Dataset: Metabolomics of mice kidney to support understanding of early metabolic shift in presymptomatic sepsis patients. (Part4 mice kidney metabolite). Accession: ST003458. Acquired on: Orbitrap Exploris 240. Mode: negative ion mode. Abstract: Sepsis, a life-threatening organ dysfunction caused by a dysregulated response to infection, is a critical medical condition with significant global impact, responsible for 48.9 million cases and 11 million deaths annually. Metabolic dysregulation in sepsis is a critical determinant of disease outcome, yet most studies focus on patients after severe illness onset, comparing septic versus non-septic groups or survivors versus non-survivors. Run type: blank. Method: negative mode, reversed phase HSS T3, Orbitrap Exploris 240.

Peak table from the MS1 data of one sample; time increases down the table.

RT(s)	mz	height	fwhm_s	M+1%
747	126.905	2.7e4	4	-
747	340.203	2.5e4	4	-
747	463.890	3.7e4	16	-
747	155.897	3.2e4	22	-
748	624.755	4.3e4	53	-
748	187.873	3.1e4	8	-
748	728.811	2.6e4	11	-
748	348.839	2.5e4	7	-
749	518.831	4.7e4	28	-
749	276.896	2.6e4	9	-
749	319.890	2.5e4	7	-
750	641.777	3.5e4	6	-
750	754.740	3.4e4	14	-
750	644.850	3.0e4	8	-
750	516.823	2.8e4	6	-
750	321.889	2.5e4	7	-
751	182.902	4.3e4	99	-
751	101.981	3.3e4	12	-
751	308.864	3.1e4	7	-
751	446.832	3.0e4	7	-
751	187.098	2.9e4	7	-
751	172.894	2.8e4	7	-
751	324.835	3.5e4	16	-
751	191.946	3.4e4	18	-
751	778.710	3.0e4	14	-
751	790.694	2.8e4	5	-
752	738.767	4.8e4	16	-
752	340.203	3.1e4	7	-
752	206.966	2.7e4	7	-
753	544.818	4.4e4	5	-
753	417.848	4.2e4	29	-
753	550.799	3.4e4	11	-
753	173.876	3.2e4	22	-
753	176.949	3.5e4	13	-
753	455.786	3.3e4	10	-
753	266.896	3.2e4	19	-
753	154.974	2.5e4	6	-
754	166.994	3.1e4	20	-
754	669.750	2.8e4	18	-
754	318.873	2.7e4	8	-
754	136.872	2.5e4	5	-
755	223.901	1.3e5	22	-
755	203.087	1.0e5	5	-
755	209.923	8.6e4	35	-
755	175.961	7.2e4	12	-
755	87.925	6.0e4	41	-
755	186.853	5.7e4	36	-
755	203.074	5.4e4	15	-
755	227.901	5.4e4	155	-
755	524.775	5.0e4	15	-
755	672.780	4.9e4	13	-
755	619.767	4.8e4	18	-
755	191.932	4.7e4	60	-
755	500.785	4.7e4	9	-
755	248.922	4.7e4	5	-
755	160.893	4.4e4	15	-
755	579.813	4.1e4	8	-
755	539.825	4.0e4	7	-
755	251.915	3.5e4	6	-
755	130.940	3.2e4	12	-
755	342.825	3.1e4	16	-
755	378.845	3.1e4	9	-
755	297.925	3.0e4	12	-
755	232.840	3.0e4	11	-
755	102.957	2.9e4	15	-
755	204.018	2.7e4	4	-
755	367.877	2.7e4	10	-
755	250.884	2.6e4	13	-
755	190.888	4.1e4	92	-
755	89.941	3.1e4	7	-
755	793.691	3.0e4	13	-
755	218.867	2.4e4	16	-
756	229.862	5.1e4	20	-
756	227.796	4.3e4	9	-
756	102.942	3.5e4	9	-
756	344.864	3.5e4	18	-
756	99.962	3.4e4	33	-
756	597.790	3.3e4	11	-
756	583.811	2.5e4	5	-
757	525.772	3.5e4	13	-
757	594.838	3.4e4	20	-
757	84.991	2.9e4	28	-
757	186.934	2.9e4	20	-
757	116.921	2.7e4	7	-
757	280.898	2.5e4	6	-
757	556.720	4.1e4	9	-
757	321.872	2.8e4	5	-
757	221.842	2.8e4	10	-
758	312.172	4.0e4	24	-
758	538.801	3.5e4	30	-
758	483.791	3.1e4	5	-
759	132.923	1.3e5	3	-
759	114.949	5.1e4	49	-
759	159.887	3.3e4	17	-
759	187.889	3.2e4	9	-
759	130.984	2.8e4	5	-
759	218.952	2.6e4	11	-
759	211.925	2.6e4	3	-
759	199.887	2.5e4	12	-
759	206.855	4.1e4	22	-
